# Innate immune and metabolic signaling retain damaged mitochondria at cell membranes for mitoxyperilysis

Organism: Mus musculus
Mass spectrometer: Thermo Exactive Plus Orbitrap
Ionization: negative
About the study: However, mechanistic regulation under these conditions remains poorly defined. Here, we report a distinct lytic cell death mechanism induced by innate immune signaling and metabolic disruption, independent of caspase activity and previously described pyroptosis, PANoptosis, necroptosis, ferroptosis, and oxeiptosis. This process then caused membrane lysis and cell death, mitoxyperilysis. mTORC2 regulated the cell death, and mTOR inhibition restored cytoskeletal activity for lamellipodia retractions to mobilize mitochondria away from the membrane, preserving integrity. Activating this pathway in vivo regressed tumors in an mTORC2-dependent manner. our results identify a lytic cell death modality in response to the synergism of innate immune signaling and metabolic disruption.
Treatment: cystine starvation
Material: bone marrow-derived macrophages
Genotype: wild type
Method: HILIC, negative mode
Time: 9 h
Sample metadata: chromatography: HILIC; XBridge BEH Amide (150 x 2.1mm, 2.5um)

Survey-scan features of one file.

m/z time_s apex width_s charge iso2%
323.078 1237 8.1e4 37 - -
890.974 1237 7.3e4 10 3 -
444.221 1237 5.2e4 12 - -
136.863 1239 7.4e5 27 - -
552.714 1239 3.2e5 10 2 -
560.203 1239 1.6e5 10 2 -
195.051 1239 7.9e4 94 - -
852.304 1239 5.4e4 10 - -
426.247 1239 4.6e4 17 - -
505.663 1242 2.1e5 10 2 -
680.733 1242 1.8e5 12 2 -
208.935 1242 1.1e5 62 - -
698.722 1242 8.7e4 10 2 -
398.130 1242 7.6e4 12 - -
621.204 1242 7.0e4 10 2 -
371.105 1242 6.0e4 82 - -
176.936 1242 5.4e4 80 - -
473.667 1244 5.3e5 7 2 -
630.209 1244 3.8e5 12 2 -
220.971 1244 1.4e5 102 - -
173.004 1244 9.2e4 67 - -
138.860 1244 8.6e4 65 - -
191.067 1244 5.8e4 89 - -
194.946 1244 4.2e4 92 - -
202.120 1247 1.2e6 15 1 -
133.014 1247 8.1e5 62 1 -
73.029 1247 6.5e5 1326 - -
426.022 1247 3.1e5 82 1 -
117.019 1247 1.9e5 105 - -
567.720 1247 1.6e5 15 2 -
146.046 1247 1.5e5 82 - -
111.009 1247 1.4e5 85 - -
571.711 1247 9.7e4 10 - -
245.086 1247 8.1e4 50 - -
373.209 1247 7.9e4 10 - -
288.131 1247 7.7e4 27 - -
283.264 1247 7.1e4 118 - -
237.989 1247 5.2e4 55 - -
171.006 1247 5.1e4 114 - -
147.030 1247 4.4e4 67 - -
515.624 1249 3.8e5 10 - -
498.656 1249 2.9e5 10 - -
505.653 1249 1.4e5 10 - -
731.749 1249 1.2e5 12 - -
129.019 1249 8.0e4 97 - -
217.133 1249 7.9e4 15 - -
598.283 1249 6.9e4 17 1 -
174.041 1249 5.4e4 52 - -
732.251 1249 4.9e4 20 - -
482.756 1249 4.5e4 96 1 -
233.078 1249 4.3e4 77 - -
298.138 1252 2.6e5 15 1 -
635.294 1252 1.3e5 10 - -
782.274 1252 1.1e5 15 2 -
252.112 1252 8.8e4 17 - -
274.094 1252 8.0e4 15 - -
854.967 1252 7.6e4 10 - -
172.146 1252 5.6e4 15 - -
314.112 1252 4.6e4 20 - -
855.302 1252 4.6e4 15 - -
136.863 1254 6.5e5 35 - -
808.276 1254 1.5e5 17 1 -
484.167 1254 6.3e4 17 2 -
160.062 1254 5.2e4 15 - -
433.643 1254 5.0e4 15 - -
647.722 1257 8.2e5 10 2 -
61.988 1257 4.0e5 119 - -
567.702 1257 3.7e5 10 2 -
539.688 1257 1.6e5 12 2 -
665.710 1257 6.3e4 10 - -
115.004 1257 4.9e4 72 - -
568.692 1257 4.5e4 10 - -
293.176 1259 1.1e5 99 - -
826.078 1259 9.0e4 10 - -
825.910 1259 7.7e4 7 3 -
192.023 1259 7.0e4 80 - -
708.066 1259 6.4e4 10 - -
826.414 1259 5.8e4 17 - -
707.922 1259 4.9e4 15 - -
560.695 1262 5.0e5 10 2 -
344.194 1262 1.3e5 15 - -
794.896 1262 8.5e4 15 2 -
341.144 1262 4.1e4 10 - -
554.654 1262 4.1e4 10 - -
125.900 1264 8.4e5 22 - -
869.774 1264 8.5e4 10 3 -
688.731 1264 7.6e4 10 2 -
516.176 1264 7.2e4 10 - -
623.348 1264 4.9e4 12 - -
638.206 1264 4.8e4 12 - -
438.173 1267 3.0e5 10 1 -
827.086 1267 5.4e4 12 3 -
560.713 1269 3.6e5 17 2 -
556.195 1269 7.9e4 12 2 -
584.155 1269 6.2e4 10 2 -
590.723 1269 5.7e4 12 2 -
505.172 1269 4.4e4 15 2 -
483.675 1274 7.7e4 10 - -
671.264 1277 1.5e5 7 - -
657.249 1277 6.9e4 10 - -
579.708 1277 6.4e4 8 - -
840.964 1277 4.3e4 15 - -
662.254 1277 4.3e4 10 - -
575.700 1279 3.6e5 10 2 -
94.981 1279 3.0e5 85 - -
790.066 1279 6.8e4 10 - -
888.812 1279 5.9e4 10 - -
410.178 1279 5.0e4 12 - -
306.077 1282 8.5e5 90 1 -
465.670 1282 5.1e5 10 2 -
172.958 1282 1.8e5 105 - -
495.681 1282 1.8e5 10 - -
648.748 1282 7.6e4 12 2 -
879.415 1282 6.9e4 15 - -
310.163 1282 6.3e4 27 - -
313.188 1282 6.3e4 17 - -
633.743 1282 4.6e4 10 - -
568.692 1284 3.3e5 10 2 -
584.268 1284 1.4e5 12 - -
636.225 1284 8.5e4 7 - -
767.250 1287 1.0e6 12 1 8
160.062 1287 2.2e5 12 - -
554.695 1287 2.0e5 12 2 -
635.681 1287 1.7e5 10 2 -
868.298 1287 1.6e5 15 1 12
463.654 1287 1.2e5 12 2 -
728.749 1287 8.6e4 7 - -
585.156 1287 8.2e4 10 - -
100.040 1287 7.8e4 12 - -
620.717 1289 1.8e5 10 - -
600.226 1289 1.4e5 10 - -
184.986 1289 7.0e4 45 - -
750.290 1289 4.5e4 10 - -
230.126 1292 6.2e5 17 1 -
174.947 1294 3.5e5 117 - -
538.698 1294 1.4e5 10 - -
508.179 1294 9.4e4 20 2 -
641.740 1297 1.0e6 7 2 -
488.673 1297 6.0e5 10 - -
237.091 1297 2.4e5 104 - -
716.708 1297 1.7e5 7 2 -
475.653 1297 1.4e5 10 2 -
282.157 1297 1.2e5 25 1 -
116.929 1297 1.2e5 85 - -
535.182 1297 1.1e5 12 - -
565.194 1297 8.9e4 12 - -
484.659 1299 2.3e5 12 2 -
454.648 1299 1.2e5 12 - -
514.669 1299 1.2e5 12 - -
284.123 1299 1.1e5 15 - -
158.130 1299 4.9e4 15 - -
145.098 1299 4.9e4 17 - -
649.719 1302 1.5e5 10 - -
586.199 1302 6.5e4 10 - -
260.078 1302 5.1e4 15 - -
380.167 1304 3.1e5 10 - -
635.722 1304 2.6e5 7 1 -
534.691 1304 1.8e5 10 - -
637.226 1304 5.1e4 10 - -
577.194 1304 4.2e4 10 - -
299.172 1307 1.0e5 15 - -
737.262 1307 5.0e4 12 - -
246.939 1309 6.4e4 188 - -
533.190 1311 6.8e5 10 2 -
464.146 1311 5.8e5 10 2 -
544.680 1311 5.1e5 10 2 -
160.062 1311 3.6e5 15 - -
416.184 1311 2.7e5 10 2 -
722.767 1311 2.0e5 7 2 -
521.168 1311 1.5e5 10 - -
531.140 1311 1.3e5 10 - -
434.135 1311 9.1e4 10 - -
455.140 1311 8.3e4 7 - -
100.040 1311 7.8e4 12 - -
316.162 1311 7.8e4 12 - -
154.947 1311 6.6e4 67 - -
833.378 1311 6.0e4 10 - -
323.098 1311 5.9e4 7 - -
222.968 1311 5.2e4 142 - -
202.950 1311 4.8e4 201 - -
563.659 1311 4.7e4 7 - -
184.061 1311 4.3e4 12 - -
154.051 1311 4.3e4 10 - -
515.171 1314 6.1e4 22 - -
535.674 1314 6.0e4 10 - -
270.157 1316 6.1e4 13 - -
616.211 1316 6.1e4 8 - -
134.047 1319 4.5e5 47 1 -
542.220 1319 4.1e5 8 1 -
459.700 1319 3.5e5 10 2 -
506.745 1319 1.5e5 8 - -
201.136 1319 1.3e5 30 1 -
184.886 1319 5.9e4 52 - -
545.172 1321 8.8e5 8 2 -
242.151 1321 3.7e5 10 1 -
394.183 1321 2.9e5 10 - -
356.103 1321 9.6e4 45 1 -
595.696 1321 9.5e4 10 2 -
296.082 1321 7.9e4 42 - -
125.900 1324 6.1e5 45 - -
584.207 1324 4.1e5 8 2 -
258.182 1324 3.1e5 10 - -
620.717 1324 2.3e5 8 2 -
627.792 1327 7.8e4 10 - -
307.151 1329 1.4e5 40 1 -
467.188 1329 7.3e4 10 - -
230.151 1329 6.1e4 8 - -
626.200 1332 1.7e5 10 - -
592.668 1332 1.3e5 7 - -
503.164 1332 9.0e4 10 - -
527.209 1332 6.1e4 10 - -
164.836 1334 3.5e5 30 - -
556.237 1334 1.3e5 7 - -
380.167 1337 7.5e4 10 - -
159.114 1339 7.9e5 10 1 -
136.863 1339 6.3e5 25 - -
579.163 1339 3.7e5 10 2 -
613.337 1339 8.3e4 7 - -
306.960 1339 8.2e4 193 - -
529.273 1339 7.2e4 15 2 -
227.101 1344 8.4e5 17 1 -
203.057 1344 1.8e5 22 - -
187.120 1344 7.0e4 22 - -
205.054 1344 6.1e4 22 - -
173.129 1344 4.5e4 20 - -
313.185 1346 1.1e5 17 1 -
265.057 1346 1.0e5 17 - -
185.091 1346 8.3e4 17 - -
125.900 1349 7.1e5 32 - -
156.078 1349 5.6e5 20 1 -
231.063 1349 2.3e5 22 - -
209.081 1349 2.2e5 25 - -
319.060 1349 1.9e5 20 - -
321.060 1349 1.8e5 20 1 37
341.192 1349 1.7e5 15 1 -
146.095 1349 1.5e5 20 - -
271.081 1349 1.2e5 22 - -
293.063 1349 1.1e5 22 - -
347.216 1349 8.9e4 15 - -
383.193 1349 8.8e4 17 - -
369.198 1349 8.0e4 17 - -
270.971 1349 8.0e4 22 - -
211.078 1349 6.9e4 25 - -
233.060 1349 6.1e4 22 - -
155.066 1349 4.4e4 15 - -
255.107 1351 5.4e5 25 1 -
174.101 1351 1.9e5 20 - -
289.045 1351 1.2e5 25 - -
287.044 1351 1.2e5 27 - -
272.967 1351 5.6e4 27 - -
318.063 1351 4.4e4 20 - -
307.151 1354 3.0e5 15 1 -
535.646 1359 4.4e5 10 - -
199.805 1364 8.7e5 7 - -
186.866 1364 6.6e4 25 - -
132.946 1364 5.7e4 34 - -
159.845 1364 4.4e4 22 - -
212.928 1364 4.1e4 62 - -
158.847 1366 6.3e5 15 - -
208.931 1366 5.6e5 15 1 44
223.798 1366 3.8e5 20 - -
221.800 1366 3.4e5 22 - -
255.822 1366 3.4e5 10 - -
257.819 1366 3.2e5 10 - -
161.842 1366 2.6e5 15 - -
359.123 1366 2.2e5 12 1 31
225.796 1366 1.7e5 20 - -
163.839 1366 1.7e5 12 - -
381.104 1366 1.3e5 12 - -
259.816 1366 1.0e5 10 - -
130.041 1366 6.1e4 40 - -
443.105 1366 5.9e4 15 - -
212.927 1366 5.1e4 32 - -
212.835 1366 5.1e4 52 - -
383.101 1366 4.6e4 10 - -
136.863 1369 6.5e5 34 - -
127.897 1369 2.9e5 69 - -
421.123 1369 1.9e5 15 1 -
405.149 1369 1.3e5 15 1 -
114.936 1369 6.8e4 59 - -
132.057 1369 5.3e4 59 - -
227.794 1369 5.0e4 17 - -
377.065 1369 4.8e4 12 - -
485.199 1373 1.0e6 12 1 -
106.041 1376 5.9e5 67 1 -
136.052 1376 1.4e5 69 - -
134.036 1376 1.2e5 60 - -
121.041 1376 9.3e4 60 - -
139.051 1376 5.9e4 72 - -
162.893 1376 4.3e4 194 - -
166.062 1376 4.1e4 52 - -
140.047 1378 6.5e4 57 - -
136.863 1383 4.7e5 47 - -
91.030 1383 2.7e5 52 - -
122.036 1383 1.7e5 55 - -
148.052 1383 1.1e5 50 - -
127.051 1383 6.7e4 65 - -
110.036 1383 6.3e4 62 - -
119.025 1383 5.7e4 62 - -
112.040 1383 4.7e4 82 - -
109.041 1386 5.3e5 64 1 -
152.047 1386 6.7e4 65 - -
164.047 1386 5.0e4 60 - -
124.052 1388 6.4e4 59 - -
110.025 1388 4.9e4 60 - -
82.030 1391 2.1e5 60 - -
115.051 1393 4.5e4 69 - -
138.031 1398 5.2e4 57 - -
86.025 1401 4.4e5 67 - -
95.025 1401 2.7e5 57 - -
92.025 1401 2.6e5 50 - -
107.025 1401 2.5e5 55 - -
97.041 1401 2.3e5 57 1 -
99.020 1401 2.2e5 50 - -
65.014 1401 2.1e5 47 - -
125.036 1401 2.0e5 60 1 -
137.036 1401 1.1e5 65 - -
108.020 1401 9.4e4 67 - -
101.036 1401 4.4e4 67 - -
150.031 1401 4.3e4 62 - -
126.031 1401 4.1e4 47 - -
273.193 1408 7.3e4 27 - -
96.009 1411 3.8e5 107 - -
113.036 1411 3.8e5 52 - -
84.009 1411 3.4e5 47 - -
111.020 1411 2.8e5 60 - -
65.998 1411 2.0e5 50 - -
102.020 1411 1.9e5 50 - -
100.004 1411 1.8e5 57 - -
69.009 1411 1.2e5 45 - -
112.004 1411 7.7e4 75 - -
141.031 1411 7.3e4 62 - -
123.020 1411 6.7e4 50 - -
155.046 1411 6.1e4 62 - -
129.031 1411 5.6e4 67 - -
130.015 1411 4.3e4 92 - -
212.910 1421 8.7e4 124 - -
329.205 1421 4.4e4 42 - -
316.979 1426 6.5e4 182 - -
210.910 1431 1.6e5 144 - -
207.934 1431 7.7e4 167 - -
240.968 1433 6.0e4 177 - -
190.986 1433 4.9e4 174 - -
236.979 1438 4.6e4 177 - -
267.945 1441 8.2e4 180 - -
267.934 1441 4.1e4 142 - -
189.957 1446 1.4e5 117 - -
238.969 1448 2.2e5 192 - -
235.974 1448 1.4e5 192 - -
408.937 1448 4.5e4 102 - -
190.950 1448 4.4e4 145 - -
204.955 1451 4.3e4 127 - -
233.976 1458 1.3e5 142 - -
444.904 1458 4.7e4 105 - -
259.816 1461 1.4e5 122 - -
197.808 1463 1.7e5 87 - -
249.978 1466 6.0e5 125 - -
190.965 1466 4.3e4 115 - -
255.822 1468 5.3e5 117 - -
257.819 1468 5.0e5 120 - -
226.932 1468 1.3e5 142 - -
134.866 1468 1.0e5 32 - -
199.805 1468 8.6e4 85 - -
220.853 1468 7.8e4 135 - -
269.942 1468 5.3e4 137 - -
364.926 1468 4.6e4 90 - -
244.897 1471 1.0e5 132 - -
218.960 1471 6.7e4 125 - -
174.970 1471 5.9e4 115 - -
245.983 1471 5.0e4 205 - -
268.942 1473 1.0e6 147 1 3
230.980 1473 5.5e5 174 - -
207.968 1473 2.0e5 127 - -
208.921 1473 1.5e5 127 - -
195.811 1473 1.3e5 87 - -
188.986 1473 1.2e5 145 - -
184.886 1473 1.1e5 152 - -
366.927 1473 5.6e4 97 - -
266.946 1473 5.4e4 127 - -
188.949 1476 1.8e5 112 - -
219.845 1476 9.2e4 117 - -
287.994 1476 7.4e4 253 - -
186.884 1476 7.2e4 140 - -
291.988 1476 6.0e4 105 - -
237.971 1476 5.7e4 187 - -
184.876 1476 5.5e4 132 - -
222.850 1476 4.6e4 160 - -
221.842 1491 5.7e4 122 - -
141.868 1493 4.7e4 85 - -
261.892 1503 4.3e4 125 - -
317.830 1513 5.1e4 148 - -
304.909 1518 8.1e4 243 - -
683.270 1578 6.2e5 63 1 4
134.866 1604 7.8e4 48 - -
88.988 1626 3.6e5 330 - -
257.819 1649 2.4e5 40 - -
202.029 1651 2.4e5 32 - -
178.978 1669 8.3e4 112 - -
374.987 1671 5.0e4 92 1 -
238.989 1676 1.4e5 112 - -
